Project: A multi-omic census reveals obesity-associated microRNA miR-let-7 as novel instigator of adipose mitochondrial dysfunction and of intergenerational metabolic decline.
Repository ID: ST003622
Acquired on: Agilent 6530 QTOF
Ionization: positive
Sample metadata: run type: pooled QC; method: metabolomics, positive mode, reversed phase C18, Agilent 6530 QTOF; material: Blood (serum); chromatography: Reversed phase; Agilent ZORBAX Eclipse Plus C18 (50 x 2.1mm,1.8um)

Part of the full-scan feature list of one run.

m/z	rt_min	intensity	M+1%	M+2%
332.7520	0.93	1.0e3	-	-
287.9015	0.93	1.0e3	-	-
546.6163	0.93	1.0e3	-	-
862.5577	0.93	9.6e2	-	-
672.7127	0.93	8.6e2	-	-
728.6699	0.93	8.3e2	-	-
109.0270	0.93	8.2e2	-	-
902.5506	0.93	7.9e2	-	-
306.9591	0.93	7.5e2	-	-
40.9608	0.93	5.4e2	-	-
303.8737	0.93	5.3e2	-	-
159.0758	0.94	1.9e3	-	-
126.0227	0.94	1.8e3	-	-
97.0287	0.94	1.7e3	-	-
380.9300	0.94	1.6e3	-	-
200.8590	0.94	1.5e3	-	-
488.6582	0.94	1.4e3	-	-
74.0602	0.94	1.4e3	-	-
330.7515	0.94	1.3e3	-	-
490.6556	0.94	1.2e3	-	-
512.8119	0.94	1.1e3	-	-
550.6081	0.94	1.1e3	-	-
508.8222	0.94	8.8e2	-	-
848.5730	0.94	7.9e2	-	-
99.0458	0.94	7.5e2	-	-
784.4368	0.94	7.3e2	-	-
608.7669	0.94	6.7e2	-	-
401.8226	0.94	5.8e2	-	-
308.9552	0.94	5.0e2	-	-
624.5351	0.94	4.8e2	-	-
158.0413	0.94	1.3e3	-	-
388.7136	0.94	1.2e3	-	-
844.5883	0.94	1.2e3	-	-
167.0719	0.94	1.1e3	-	-
345.8583	0.94	1.1e3	-	-
166.0525	0.94	7.9e2	-	-
784.6350	0.94	7.1e2	-	-
328.7574	0.94	6.7e2	-	-
788.6353	0.94	6.6e2	-	-
800.4186	0.94	6.4e2	-	-
674.7027	0.94	4.2e2	-	-
103.0399	0.95	1.6e3	-	-
510.8141	0.95	1.3e3	-	-
554.8033	0.95	1.0e3	-	-
386.7165	0.95	8.7e2	-	-
336.9410	0.95	8.6e2	-	-
222.1903	0.95	7.8e2	-	-
508.6261	0.95	7.4e2	-	-
392.7057	0.95	7.2e2	-	-
199.0860	0.95	6.5e2	-	-
614.7460	0.95	6.4e2	-	-
858.5775	0.95	6.3e2	-	-
490.6519	0.96	1.4e3	-	-
610.7618	0.96	1.0e3	-	-
392.9036	0.96	8.6e2	-	-
107.9661	0.96	7.8e2	-	-
906.5451	0.96	7.2e2	-	-
520.8604	0.96	7.0e2	-	-
444.6733	0.96	5.6e2	-	-
726.6809	0.96	5.4e2	-	-
134.0447	0.96	5.0e2	-	-
878.5401	0.96	4.6e2	-	-
900.5506	0.96	4.6e2	-	-
316.1102	0.96	1.8e3	-	-
125.0214	0.96	1.3e3	-	-
922.4944	0.96	8.1e2	-	-
730.6582	0.96	5.1e2	-	-
212.8389	0.97	1.5e3	-	-
272.7960	0.97	1.3e3	-	-
76.0754	0.97	1.1e3	-	-
572.9822	0.97	8.6e2	-	-
460.8995	0.97	6.3e2	-	-
616.7409	0.97	5.1e2	-	-
493.0413	0.97	1.9e3	-	-
298.1015	0.97	1.5e3	-	-
515.0252	0.97	1.4e3	-	-
690.8970	0.97	5.8e2	-	-
224.8808	0.97	5.7e2	-	-
574.9779	0.97	5.6e2	-	-
576.8179	0.97	5.0e2	-	-
58.0663	0.98	1.2e3	-	-
498.8399	0.98	9.0e2	-	-
458.7156	0.98	4.2e2	-	-
314.7809	1.02	1.8e3	-	-
115.0374	1.02	1.7e3	-	-
344.9838	1.02	1.3e3	-	-
244.0788	1.02	1.0e3	-	-
404.9389	1.02	9.4e2	-	-
340.7960	1.02	7.6e2	-	-
514.6717	1.02	5.2e2	-	-
208.8917	1.06	1.4e3	-	-
180.8979	1.06	9.6e2	-	-
441.2940	1.06	5.0e2	-	-
158.9186	1.14	4.8e2	-	-
224.1275	1.25	1.1e3	-	-
265.0212	1.25	7.8e2	-	-
441.3034	1.25	5.9e2	-	-
124.0870	1.29	7.7e2	-	-
60.0809	1.29	3.5e2	-	-
106.0489	1.33	1.5e3	-	-
